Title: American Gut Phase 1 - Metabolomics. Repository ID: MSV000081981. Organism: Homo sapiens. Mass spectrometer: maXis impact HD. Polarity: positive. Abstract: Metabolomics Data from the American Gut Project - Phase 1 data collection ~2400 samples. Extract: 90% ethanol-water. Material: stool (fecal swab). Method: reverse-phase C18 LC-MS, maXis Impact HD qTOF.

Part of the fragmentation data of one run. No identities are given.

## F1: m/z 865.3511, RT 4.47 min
strong | 865.3476 463.2479 863.4471 429.1132
weak | 657.2722 209.1426 491.2501 803.3104 237.0754 822.3168 385.0828 464.2376 849.3546 333.0398

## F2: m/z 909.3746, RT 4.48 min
strong | 909.3637
weak | 129.0742 487.2408 178.1661 430.1197 329.9580 547.2560 128.0836 315.0129 493.2257 536.5636 222.1337 354.1360 123.0765

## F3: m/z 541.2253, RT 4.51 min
strong | 541.2222 539.2144 133.0884 201.1076 539.2972 301.1503
weak | 89.0591 481.2001 199.1153 439.1513 459.2508 510.6996 440.2311 155.0685

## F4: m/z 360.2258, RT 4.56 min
strong | 121.1029 301.1608 99.0370 343.1247 324.2347 97.0648 118.0732 355.9319 247.1093 93.0667 220.9764 239.1653 107.0503 357.8894

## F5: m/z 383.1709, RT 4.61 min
strong | 381.1888 383.1682 321.1661
weak | 121.1022 261.1491 323.1461 119.0858 161.1310 135.1201 171.1233 201.1184 239.1596 85.0639 278.7383

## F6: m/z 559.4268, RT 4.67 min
strong | 117.0907 541.3900 175.1293 233.1692 559.4260 133.0875 557.3013 115.0742 236.1210 144.0823 145.1090 557.3825 467.0978 217.1730

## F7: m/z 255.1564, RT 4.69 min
strong | 255.1602
weak | 163.1510 195.1364 124.0356 99.0446 139.1047 142.0926 203.1091 81.0683 109.0246 213.1028 113.9589 219.1214 197.1402

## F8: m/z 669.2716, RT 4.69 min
strong | 669.2719
weak | 169.1053 369.1682 666.3574 207.1151 177.1138 131.0705 295.6935 189.1995 549.2274 611.2645 296.1862 155.0977 383.0976

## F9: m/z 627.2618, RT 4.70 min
strong | 624.0342 627.2582 225.1846 625.0386 623.0356
weak | 625.2448 241.9476 540.0237 245.1496 447.2010 182.9701 479.9994 561.7875 565.2356

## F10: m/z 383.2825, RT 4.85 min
strong | 171.1378 172.1408
weak | 365.2524 366.2573 173.1454 147.1172

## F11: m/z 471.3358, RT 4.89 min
strong | 171.1376 453.3052
weak | 172.1416 454.3091 471.3339 89.0597 133.0856

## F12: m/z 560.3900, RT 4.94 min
strong | 171.1378 558.3845 541.3583
weak | 172.1415 89.0593 133.0859 542.3599 560.3884 177.1114

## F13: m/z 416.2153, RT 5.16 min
strong | 119.0854 135.0792
weak | 120.0899 416.2124 147.0651 281.1369 111.0439

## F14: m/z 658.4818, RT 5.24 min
strong | 117.0909 175.1315 233.1790 176.1360 115.0750 118.0964
weak | 149.1360 234.1739 291.2133 253.2072 349.2602 655.3430 343.1345 658.4771

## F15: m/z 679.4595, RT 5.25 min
strong | 679.4610
weak | 559.2715 199.1480 557.2941 221.1378 227.1400 677.3323 496.2517 259.1667 419.3256 663.4474 676.3589 666.8740 676.4949

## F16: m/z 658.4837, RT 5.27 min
strong | 175.1325 117.0912 233.1798 291.2179 99.0801 658.4869 655.3578 349.2622 656.3217
weak | 176.1355 335.1647 115.0749 350.2645 184.1787

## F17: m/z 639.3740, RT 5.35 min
strong | 331.1931 345.2122 313.1797 579.2732 636.3732 199.1464 519.2621 327.2003 459.2329 295.1695 269.2089 332.2075 309.1902 520.2505

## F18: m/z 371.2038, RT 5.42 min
strong | 371.2023
weak | 369.2196 345.2048 121.9703 98.9771 123.1147 116.9849 346.2084 203.1520 368.9271 355.2693 147.0941 265.2220 125.0995

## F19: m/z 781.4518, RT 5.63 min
strong | 781.4569
weak | 779.5132 199.1710 723.4464 777.5024 778.5128 415.3257 350.2111 477.2985 193.0506 603.3021 437.1180 200.1751 779.3501

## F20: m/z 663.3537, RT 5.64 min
strong | 663.3606 607.3000 608.3112 367.2192 177.1163 359.2281 129.0697 585.3288 547.2831 661.3636 131.0871 227.1797 228.1865 159.1203

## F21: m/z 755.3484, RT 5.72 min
strong | 755.3537 753.3668 695.3312 693.3462 694.3589 183.1169
weak | 633.3212 696.3240 313.2189 636.3145 253.1938 89.0570 455.2437 696.3590

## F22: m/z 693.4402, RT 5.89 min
strong | 693.4338 690.4468 635.3439
weak | 577.2882 637.3223 691.4525 517.2899 255.2095 315.2302 475.2997 636.3460 457.2574 455.2456 89.0611

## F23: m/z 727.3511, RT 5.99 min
strong | 727.3524 385.1755 725.4003 724.4526 725.4647 229.1578 177.1142 227.1987 667.3373 185.1336 724.4042
weak | 724.4957 221.1400 187.1482

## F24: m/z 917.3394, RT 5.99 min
strong | 577.1337 578.1353
weak | 149.0225 193.0501 533.1146 579.1635 133.0821 336.2218 857.4554 217.1647 385.0924 913.4412 169.0936 171.1179

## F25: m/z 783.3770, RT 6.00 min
strong | 781.4001 783.3760 723.3619 543.2902 724.3599 663.3335
weak | 721.3810 603.3182 781.4926 601.3411 483.2719 661.3715 780.3834 661.3412

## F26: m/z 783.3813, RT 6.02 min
strong | 783.3782 781.3983 723.3560 721.3783 663.3411
weak | 661.3476 543.2870 601.3325 722.3873 724.3490 779.5094 177.1141 133.0879 227.1987

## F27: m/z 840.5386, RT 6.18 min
strong | 840.5388
weak | 837.5032 838.0065 227.2000 639.3560 228.2032 838.5042 836.5786 133.0864

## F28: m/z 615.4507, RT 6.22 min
strong | 227.2006 228.2041
weak | 597.4209 615.4511 133.0854 89.0598 598.4236 177.1117 419.2255

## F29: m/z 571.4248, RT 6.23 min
strong | 227.2008 228.2040
weak | 553.3947 571.4237 89.0596 133.0856 554.3990 177.1123

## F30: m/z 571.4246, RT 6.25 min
strong | 227.2008 228.2040 553.3950
weak | 571.4243 133.0860 89.0597 554.3979 177.1114

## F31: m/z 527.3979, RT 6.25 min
strong | 227.2006 228.2037
weak | 509.3684 510.3729 527.3984 89.0596 133.0853 229.2073

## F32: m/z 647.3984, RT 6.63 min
strong | 647.3974
weak | 644.4411 645.4153 465.3169 133.0848 135.1175 525.3397 447.2170 325.2770 175.1484 227.2038 89.0605 228.2018 345.2746

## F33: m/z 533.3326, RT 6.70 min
strong | 533.3313 255.2306 531.3889 227.2013 531.3528
weak | 530.8475 133.0849 256.2365 530.3159 177.1155 307.2674 89.0589 188.1081 211.2085

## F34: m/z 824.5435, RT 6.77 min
strong | 824.5437
weak | 255.2320 256.2345 595.3307 820.5922

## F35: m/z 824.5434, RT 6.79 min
strong | 824.5437
weak | 255.2319 256.2357 595.3311 820.5895

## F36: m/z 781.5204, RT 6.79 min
strong | 779.5138
weak | 781.5209

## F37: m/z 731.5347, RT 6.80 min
strong | 255.2320 256.2351 731.5355
weak | 133.0857 713.5065 89.0597 257.2381 714.5118 507.2781

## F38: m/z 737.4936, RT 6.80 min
strong | 735.4874
weak | 737.4934

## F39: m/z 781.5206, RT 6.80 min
strong | 779.5132
weak | 781.5214

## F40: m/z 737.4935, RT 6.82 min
strong | 735.4872
weak | 737.4936

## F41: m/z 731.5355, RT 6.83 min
strong | 255.2322 731.5365 256.2358
weak | 133.0859 713.5052 89.0595 714.5096 177.1119 507.2753 257.2372

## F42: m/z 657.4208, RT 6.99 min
strong | 657.4185 519.2782 503.2850 199.1329
weak | 215.1224 331.1715 87.0435 199.0940 117.0900 200.1378 177.1104 171.1339 227.2008 327.1970

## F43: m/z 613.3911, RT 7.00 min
strong | 613.3925 610.3644
weak | 199.1330 459.2525 611.3750 475.2520 177.1139 490.3234 359.1724 401.2078 215.1239 387.2062 133.0912 419.2608

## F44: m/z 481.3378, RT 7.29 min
strong | 283.2628 284.2656 89.0592 133.0869
weak | 177.1108 479.3303 87.0433 85.1013 239.2320 80.0543 227.2060 155.0998 221.1361 175.0952

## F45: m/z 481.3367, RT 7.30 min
strong | 283.2630 133.0857 284.2672 177.1127
weak | 89.0591 285.2684 479.3404 199.1292 87.0457 239.2377 95.0840 111.0714 283.1776 221.1374

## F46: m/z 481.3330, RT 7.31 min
strong | 283.2634 133.0866 284.2669
weak | 89.0607 177.1133 134.0886 95.0846 87.0436 81.0706 221.1434 479.3350 124.0834 155.0977 285.2729

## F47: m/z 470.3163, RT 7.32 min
strong | 283.2637 284.2637
weak | 470.3165 239.2354 133.0872 89.0600 189.1135 95.0860 85.0998 83.0831 221.1412 81.0702 177.1080 377.2146

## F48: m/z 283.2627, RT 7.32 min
strong | 283.2601 83.0856 135.1160 165.1677
weak | 123.1149 111.1161 139.1091 133.0881 96.0870 180.1860 138.1361 141.0981 181.1608 169.1545

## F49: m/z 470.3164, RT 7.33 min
strong | 283.2644 284.2663
weak | 89.0588 470.3188 177.1116 239.2395 133.0836 95.0866 188.1051 97.1013 254.1428 85.1009 329.2304 232.1369

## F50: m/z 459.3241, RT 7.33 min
strong | 283.2624 284.2672 89.0599 133.0860
weak | 177.1115 80.0548 146.0954 221.1340 109.1012 285.2656 135.0992 239.2328 265.1655 134.0889

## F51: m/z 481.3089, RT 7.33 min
strong | 481.3081 283.2637 284.2678 133.0854 89.0594
weak | 177.1126 479.3279 87.0427 131.0687 155.0974 80.0556 285.2709 199.1234 81.0726

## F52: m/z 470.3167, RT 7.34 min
strong | 283.2641 284.2651
weak | 239.2384 470.3128 177.1135 89.0584 210.1147 333.1853 81.0713 95.0850 188.1066 467.2928 133.0807 219.2105

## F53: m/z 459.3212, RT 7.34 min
strong | 283.2624 133.0853 284.2672 89.0600 177.1109
weak | 221.1351 90.0650 85.1024 199.1239 457.2855 110.0754 202.1029 87.0441 457.3853

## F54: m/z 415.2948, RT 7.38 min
strong | 283.2639 133.0847 89.0601 284.2633
weak | 239.2362 177.1098 355.2942 123.1210 221.1363 235.2444 95.0880 134.0894 284.1915 97.1039

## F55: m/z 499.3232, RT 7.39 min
strong | 499.3275 497.3474
weak | 321.2818 177.1126 89.0569 441.3276 150.1405 257.2473 271.1183 188.1036 381.3080 177.1655 93.0723 283.1950

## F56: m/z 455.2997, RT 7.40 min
strong | 455.2968
weak | 157.1064 161.0994 221.1466 329.2336 210.9356 123.0613 453.3225 108.0872 337.2017 277.2205 83.0834 437.3102

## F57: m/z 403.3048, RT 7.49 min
strong | 283.2627 120.0802 284.2678
weak | 166.0862 283.1736 91.0506 400.3761 401.3019 167.0907 103.0387

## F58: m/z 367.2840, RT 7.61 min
strong | 280.1873 365.2868 349.3170 81.0711 296.2905 87.0445 218.8622 294.2256 358.8153 135.1181 306.1693 315.1898 184.0745 109.0858

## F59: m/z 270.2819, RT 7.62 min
strong | 270.2807
weak | 149.1336 189.1156 126.8377 213.1302 85.1004 137.0985

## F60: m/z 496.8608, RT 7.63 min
strong | 495.3294 89.0597 133.0834 155.0994 283.2625 177.1090
weak | 146.0911 265.1609 335.3793 168.1022 199.1173 410.7349 424.1789 117.0927
